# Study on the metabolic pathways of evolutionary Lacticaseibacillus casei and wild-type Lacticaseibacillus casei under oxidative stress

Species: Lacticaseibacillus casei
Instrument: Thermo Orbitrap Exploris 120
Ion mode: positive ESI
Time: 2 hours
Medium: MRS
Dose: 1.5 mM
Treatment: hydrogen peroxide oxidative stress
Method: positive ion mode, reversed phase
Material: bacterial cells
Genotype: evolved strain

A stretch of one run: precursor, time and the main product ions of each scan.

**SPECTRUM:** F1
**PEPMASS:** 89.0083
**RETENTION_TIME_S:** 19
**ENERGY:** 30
m/z (Th), INTENSITY
42.0338, 18
68.9935, 10
77.0012, 6
77.9987, 100
82.9965, 17
86.0064, 3
87.0040, 62

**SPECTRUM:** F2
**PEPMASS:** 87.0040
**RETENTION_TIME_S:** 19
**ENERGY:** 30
m/z (Th), INTENSITY
42.0338, 82
43.0178, 71
44.0494, 62
45.0334, 100
46.0651, 52
59.0492, 85
69.0699, 59
70.0651, 71
77.9986, 51
87.0035, 54

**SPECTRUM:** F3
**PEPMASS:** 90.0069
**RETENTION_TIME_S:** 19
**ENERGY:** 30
m/z (Th), INTENSITY
42.0338, 22
44.0495, 2
68.9934, 11
77.9987, 100
78.9989, 7
82.9965, 17
87.0040, 62
88.0043, 6

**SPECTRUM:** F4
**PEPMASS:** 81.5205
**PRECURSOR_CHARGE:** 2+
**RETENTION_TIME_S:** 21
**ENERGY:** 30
m/z (Th), INTENSITY
42.0338, 17
49.4994, 21
53.0385, 9
54.0338, 6
56.9647, 33
58.5046, 56
61.0073, 27
67.5099, 25
70.0126, 100
79.0178, 85
79.0543, 11
81.5204, 7
107.9515, 6
118.5582, 5

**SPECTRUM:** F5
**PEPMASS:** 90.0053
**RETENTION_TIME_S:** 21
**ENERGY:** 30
m/z (Th), INTENSITY
42.0338, 21
44.0495, 3
68.9934, 15
77.9987, 100
78.9988, 7
82.9965, 20
83.9967, 2
87.0040, 63
88.0040, 8

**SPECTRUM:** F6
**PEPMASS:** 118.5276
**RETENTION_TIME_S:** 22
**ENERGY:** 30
m/z (Th), INTENSITY
58.0651, 6
59.0729, 14
72.0807, 100
76.9330, 12

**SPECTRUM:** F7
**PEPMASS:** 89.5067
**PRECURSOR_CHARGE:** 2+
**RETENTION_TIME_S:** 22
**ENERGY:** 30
m/z (Th), INTENSITY
42.0338, 17
68.9935, 13
77.5002, 3
77.9988, 100
78.4999, 4
82.9966, 21
87.0040, 70
87.5051, 3
89.5067, 7
98.5119, 4
113.9636, 58
122.9635, 2
131.9741, 6

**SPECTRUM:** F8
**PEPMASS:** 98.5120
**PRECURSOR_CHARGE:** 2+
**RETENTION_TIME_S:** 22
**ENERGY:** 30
m/z (Th), INTENSITY
68.9935, 11
70.0650, 9
71.0490, 13
77.9987, 100
82.9965, 20
87.0040, 90
89.5065, 22
98.5120, 6
113.9638, 49
115.9639, 8
131.9738, 9

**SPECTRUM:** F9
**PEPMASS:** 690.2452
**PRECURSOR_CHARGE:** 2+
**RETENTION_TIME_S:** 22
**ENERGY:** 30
m/z (Th), INTENSITY
144.0650, 6
168.0654, 19
186.0761, 26
204.0865, 100
205.0910, 3
366.1381, 3

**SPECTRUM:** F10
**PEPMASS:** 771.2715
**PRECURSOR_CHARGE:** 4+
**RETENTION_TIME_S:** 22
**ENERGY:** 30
m/z (Th), INTENSITY
204.0866, 100
205.0898, 6
366.1366, 5
528.1934, 4

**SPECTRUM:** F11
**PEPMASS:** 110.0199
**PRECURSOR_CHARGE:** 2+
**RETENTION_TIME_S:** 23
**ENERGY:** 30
m/z (Th), INTENSITY
68.9934, 7
77.9987, 100
78.5003, 5
78.9989, 3
82.9965, 2
87.0040, 81
87.5053, 5
88.0042, 6
89.5067, 40
90.0082, 3
90.5070, 2
98.5119, 26
99.5122, 4
110.0199, 2
113.9636, 32
131.9742, 9

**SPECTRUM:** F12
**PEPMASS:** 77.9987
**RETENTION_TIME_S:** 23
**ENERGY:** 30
m/z (Th), INTENSITY
77.9991, 100

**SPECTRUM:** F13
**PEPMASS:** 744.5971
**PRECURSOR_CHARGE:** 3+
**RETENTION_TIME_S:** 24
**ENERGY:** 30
m/z (Th), INTENSITY
163.0600, 2
168.0653, 17
186.0760, 22
204.0866, 100
205.0901, 11
366.1396, 3
528.1927, 3

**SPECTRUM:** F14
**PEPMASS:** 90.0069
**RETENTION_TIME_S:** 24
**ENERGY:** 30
m/z (Th), INTENSITY
42.0338, 20
44.0495, 2
68.9935, 11
77.9988, 100
78.9989, 5
82.9966, 15
87.0040, 76
88.0043, 7

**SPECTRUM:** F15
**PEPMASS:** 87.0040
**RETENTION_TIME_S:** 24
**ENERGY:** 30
m/z (Th), INTENSITY
42.0340, 55
43.0179, 79
44.0496, 55
45.0335, 55
46.0652, 41
59.0493, 63
69.0335, 100
70.0647, 61
77.9622, 48
87.0040, 42

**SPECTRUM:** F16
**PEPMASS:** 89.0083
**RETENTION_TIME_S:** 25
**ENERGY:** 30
m/z (Th), INTENSITY
42.0338, 16
68.9935, 9
77.0012, 5
77.9987, 100
82.9965, 14
86.0062, 6
87.0040, 69

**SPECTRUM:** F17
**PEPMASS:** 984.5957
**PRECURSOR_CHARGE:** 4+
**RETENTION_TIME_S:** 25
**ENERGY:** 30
m/z (Th), INTENSITY
204.0867, 100
205.0901, 9
366.1398, 6
384.1520, 3
528.1912, 6

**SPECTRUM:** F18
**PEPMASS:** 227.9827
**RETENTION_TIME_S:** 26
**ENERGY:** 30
m/z (Th), INTENSITY
86.0964, 50
100.1119, 100
113.9639, 50
163.9395, 75

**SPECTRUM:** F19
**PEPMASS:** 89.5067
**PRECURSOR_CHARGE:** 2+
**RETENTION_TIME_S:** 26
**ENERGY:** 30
m/z (Th), INTENSITY
42.0338, 21
68.9935, 15
77.9987, 100
78.5006, 4
82.9965, 16
87.0040, 67
87.5049, 3
89.5067, 5
96.0092, 2
98.5120, 4
113.9636, 61
131.9741, 7

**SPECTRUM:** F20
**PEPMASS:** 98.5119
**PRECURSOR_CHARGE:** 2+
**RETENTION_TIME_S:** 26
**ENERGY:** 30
m/z (Th), INTENSITY
46.7843, 6
68.9934, 10
70.0653, 12
71.0493, 15
77.9988, 100
82.9967, 8
87.0041, 85
88.0042, 12
89.5067, 37
96.3692, 7
98.5121, 20
113.9638, 61
131.9750, 8
150.9496, 6

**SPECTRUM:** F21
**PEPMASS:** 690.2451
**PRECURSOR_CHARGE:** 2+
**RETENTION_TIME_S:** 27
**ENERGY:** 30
m/z (Th), INTENSITY
144.0656, 6
168.0662, 19
186.0759, 25
204.0867, 100
233.2293, 3
246.9076, 3
464.9504, 3
508.2527, 3
513.0588, 3
694.9120, 3

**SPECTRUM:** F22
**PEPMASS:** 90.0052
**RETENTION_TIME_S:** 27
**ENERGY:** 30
m/z (Th), INTENSITY
42.0338, 21
44.0495, 3
68.9934, 11
77.9987, 100
78.9988, 7
82.9965, 19
87.0040, 67
88.0041, 5

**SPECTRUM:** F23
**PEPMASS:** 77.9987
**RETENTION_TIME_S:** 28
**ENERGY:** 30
m/z (Th), INTENSITY
42.0339, 42
45.9828, 23
49.2176, 23
49.5160, 23
67.3044, 23
72.9372, 57
77.9987, 100

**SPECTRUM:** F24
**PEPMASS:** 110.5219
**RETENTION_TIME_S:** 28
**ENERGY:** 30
m/z (Th), INTENSITY
42.0338, 21
68.9934, 10
77.9987, 100
78.9989, 19
82.9965, 8
83.9967, 3
87.0040, 68
88.0042, 24
90.0081, 3
97.0093, 2

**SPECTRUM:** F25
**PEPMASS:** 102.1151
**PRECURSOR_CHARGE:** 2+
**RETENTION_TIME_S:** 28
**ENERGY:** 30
m/z (Th), INTENSITY
49.4993, 2
57.0573, 3
58.0652, 33
58.5046, 3
60.0443, 8
61.0073, 6
67.5097, 2
70.0126, 21
71.0730, 48
71.5748, 4
72.0808, 22
79.0179, 21
79.5863, 5
81.5205, 2
84.0443, 4
84.0808, 5
85.0285, 14
85.0886, 100
85.5905, 10
88.0230, 2
93.6018, 11
94.1034, 2
112.1121, 15
129.1385, 10
146.1652, 5

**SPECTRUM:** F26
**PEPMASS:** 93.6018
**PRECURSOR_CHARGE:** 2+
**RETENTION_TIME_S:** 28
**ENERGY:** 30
m/z (Th), INTENSITY
57.0573, 8
58.0651, 16
62.0239, 2
71.0291, 8
71.0729, 100
71.5748, 9
72.0808, 11
82.5370, 3
84.0809, 3
85.0886, 83
85.5904, 8
112.1120, 17
129.1385, 5

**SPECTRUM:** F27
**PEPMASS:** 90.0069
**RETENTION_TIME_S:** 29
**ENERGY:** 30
m/z (Th), INTENSITY
42.0338, 24
44.0495, 3
61.0072, 4
68.9934, 13
70.0127, 5
77.9988, 100
78.9988, 9
82.9965, 20
87.0040, 66
88.0043, 8

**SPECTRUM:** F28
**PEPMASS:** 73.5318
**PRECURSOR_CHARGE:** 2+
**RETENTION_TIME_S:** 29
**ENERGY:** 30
m/z (Th), INTENSITY
50.5158, 3
53.0185, 3
59.5211, 4
62.0238, 50
62.5243, 5
71.0291, 100
71.5297, 12
73.5318, 4
80.0343, 3
82.0138, 4
82.5370, 7

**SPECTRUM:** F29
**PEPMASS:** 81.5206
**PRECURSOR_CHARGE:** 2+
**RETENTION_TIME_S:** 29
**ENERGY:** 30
m/z (Th), INTENSITY
42.0338, 24
50.5157, 2
53.0185, 2
56.9648, 3
58.5046, 3
62.0238, 53
62.5243, 6
67.0216, 2
70.0125, 2
70.5145, 3
71.0291, 100
71.5299, 12
73.5318, 11
74.0326, 2
79.5198, 2
83.0378, 3
83.0603, 2
100.0242, 4

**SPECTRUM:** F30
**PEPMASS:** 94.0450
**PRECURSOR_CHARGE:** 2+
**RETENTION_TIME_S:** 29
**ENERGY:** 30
m/z (Th), INTENSITY
50.5157, 2
53.0185, 12
62.0237, 100
62.5243, 13
63.0225, 2
67.0215, 3
71.0290, 90
71.5297, 13
73.5317, 56
74.0325, 8
82.0137, 14
82.5369, 55
83.0377, 9
94.0449, 3

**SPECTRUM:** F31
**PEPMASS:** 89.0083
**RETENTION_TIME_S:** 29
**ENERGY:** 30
m/z (Th), INTENSITY
42.0338, 27
65.9924, 3
68.9934, 12
77.0010, 8
77.9987, 100
82.9966, 18
86.0066, 5
87.0039, 71
89.0084, 3

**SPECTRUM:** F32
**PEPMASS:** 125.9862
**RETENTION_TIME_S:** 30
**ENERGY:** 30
m/z (Th), INTENSITY
84.9596, 100
102.9702, 3

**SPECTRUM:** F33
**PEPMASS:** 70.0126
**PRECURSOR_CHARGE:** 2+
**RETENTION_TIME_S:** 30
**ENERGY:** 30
m/z (Th), INTENSITY
40.4941, 4
42.0338, 34
49.4993, 54
56.9647, 80
58.5046, 100
61.0073, 29
63.5024, 3
67.5098, 57
70.0125, 85
76.5153, 7
78.5203, 2
79.0178, 76
79.5196, 3
81.5205, 3
88.0231, 8
90.5257, 3

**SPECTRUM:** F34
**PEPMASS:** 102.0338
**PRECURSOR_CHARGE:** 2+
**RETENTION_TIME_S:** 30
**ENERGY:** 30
m/z (Th), INTENSITY
49.4993, 7
56.9648, 10
58.5045, 6
61.0073, 67
61.5090, 3
70.0125, 100
70.5145, 4
79.0178, 35
81.5205, 7
85.0886, 2
90.5258, 3

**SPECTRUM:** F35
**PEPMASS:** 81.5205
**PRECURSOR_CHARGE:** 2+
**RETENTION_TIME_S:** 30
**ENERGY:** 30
m/z (Th), INTENSITY
42.0339, 10
53.0186, 12
55.9564, 2
62.0238, 92
62.5243, 18
63.0225, 15
67.0216, 19
68.0204, 3
71.0291, 100
71.5301, 12
71.5385, 2
72.0090, 5
72.0278, 10
73.5319, 24
74.5304, 3
83.0379, 3
84.0113, 3
117.5530, 2
147.1042, 2

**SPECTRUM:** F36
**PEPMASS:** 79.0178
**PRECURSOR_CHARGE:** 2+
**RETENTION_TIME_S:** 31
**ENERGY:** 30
m/z (Th), INTENSITY
40.4940, 3
42.0338, 10
49.4993, 17
56.9648, 25
58.5046, 35
61.0073, 29
67.5098, 21
70.0126, 100
70.5145, 2
76.5150, 2
79.0178, 78
81.5204, 3
84.0805, 3
88.0231, 9
90.5261, 4

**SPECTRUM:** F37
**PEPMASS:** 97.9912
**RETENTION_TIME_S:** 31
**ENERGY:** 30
m/z (Th), INTENSITY
56.9648, 100
97.9913, 2

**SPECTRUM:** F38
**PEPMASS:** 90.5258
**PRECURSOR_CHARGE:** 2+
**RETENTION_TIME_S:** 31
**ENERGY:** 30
m/z (Th), INTENSITY
42.0338, 7
49.4993, 12
49.9968, 2
56.9647, 17
58.5045, 8
59.0023, 5
61.0073, 86
61.5091, 3
67.5099, 4
68.0075, 3
70.0126, 100
70.5102, 4
70.5144, 5
75.0105, 4
79.0179, 45
81.5206, 4
88.0046, 3
88.0229, 5

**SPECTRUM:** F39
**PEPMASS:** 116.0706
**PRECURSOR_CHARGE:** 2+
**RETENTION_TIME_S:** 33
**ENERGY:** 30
m/z (Th), INTENSITY
60.0557, 2
70.0652, 100
84.0808, 5
116.0706, 100
175.1189, 8

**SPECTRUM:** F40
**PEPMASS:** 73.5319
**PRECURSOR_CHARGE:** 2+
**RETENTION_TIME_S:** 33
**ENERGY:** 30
m/z (Th), INTENSITY
42.0339, 7
50.5159, 3
51.0573, 39
53.0186, 7
62.0238, 100
62.5245, 7
67.0216, 18
71.0291, 90
71.5295, 10
73.5317, 6
80.0345, 3
82.0137, 17
82.5369, 4
84.0808, 3
139.3499, 2

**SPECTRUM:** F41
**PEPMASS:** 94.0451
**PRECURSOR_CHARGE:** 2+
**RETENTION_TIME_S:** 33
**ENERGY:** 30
m/z (Th), INTENSITY
53.0185, 11
62.0238, 92
62.5243, 11
67.0216, 10
71.0291, 100
71.5297, 14
73.5318, 45
74.0329, 6
80.0344, 3
82.0137, 12
82.5370, 61
83.0380, 10
94.0451, 3

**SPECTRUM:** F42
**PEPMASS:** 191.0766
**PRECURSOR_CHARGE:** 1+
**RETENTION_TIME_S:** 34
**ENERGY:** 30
m/z (Th), INTENSITY
111.0550, 1
122.9246, 1
191.0766, 100

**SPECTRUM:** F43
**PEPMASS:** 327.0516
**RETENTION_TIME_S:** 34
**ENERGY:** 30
m/z (Th), INTENSITY
122.9245, 10
191.0766, 100

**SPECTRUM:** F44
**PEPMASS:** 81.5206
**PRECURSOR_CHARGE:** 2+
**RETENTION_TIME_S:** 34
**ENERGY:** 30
m/z (Th), INTENSITY
40.3170, 2
40.4943, 4
40.5561, 2
42.0338, 16
49.4993, 25
56.9648, 45
58.0654, 3
58.5046, 59
61.0074, 27
67.5099, 45
70.0126, 100
71.0293, 3
76.5151, 7
79.0179, 92
79.5196, 5
81.5206, 8
88.0232, 11
91.8172, 2

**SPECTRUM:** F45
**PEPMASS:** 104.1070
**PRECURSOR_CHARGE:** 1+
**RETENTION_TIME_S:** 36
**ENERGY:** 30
m/z (Th), INTENSITY
60.0807, 2
104.1068, 100

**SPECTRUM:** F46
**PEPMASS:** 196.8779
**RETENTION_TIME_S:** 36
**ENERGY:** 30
m/z (Th), INTENSITY
82.0375, 4
137.0684, 41
138.0525, 52
162.0637, 14
163.0478, 2
179.0903, 100
180.0742, 35
196.8777, 82

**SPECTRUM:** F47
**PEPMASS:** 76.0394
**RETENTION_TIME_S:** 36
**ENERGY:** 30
m/z (Th), INTENSITY
58.0651, 1
76.0393, 100

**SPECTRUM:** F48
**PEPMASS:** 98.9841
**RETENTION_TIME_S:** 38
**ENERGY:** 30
m/z (Th), INTENSITY
80.9736, 1
98.9841, 100

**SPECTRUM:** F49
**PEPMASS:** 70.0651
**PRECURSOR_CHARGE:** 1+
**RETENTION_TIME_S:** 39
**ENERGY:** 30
m/z (Th), INTENSITY
70.0651, 100

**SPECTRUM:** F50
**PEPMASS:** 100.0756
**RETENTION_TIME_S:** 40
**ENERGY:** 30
m/z (Th), INTENSITY
72.0444, 1
100.0756, 100

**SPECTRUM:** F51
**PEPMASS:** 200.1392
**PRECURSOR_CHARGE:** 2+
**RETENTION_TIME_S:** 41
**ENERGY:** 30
m/z (Th), INTENSITY
70.0651, 21
84.0445, 4
84.0809, 11
86.0601, 5
90.0548, 5
99.0550, 8
101.0709, 24
116.0704, 3
127.0498, 6
127.0869, 7
129.0659, 20
129.1021, 5
136.5896, 16
155.0815, 11
155.1179, 11
158.0924, 4
173.0913, 5
175.1190, 43
183.0779, 3
183.1127, 100
184.1158, 9
200.1392, 59
215.1136, 3
255.1450, 4
272.1718, 25
312.1661, 5
329.1933, 33
330.1956, 5
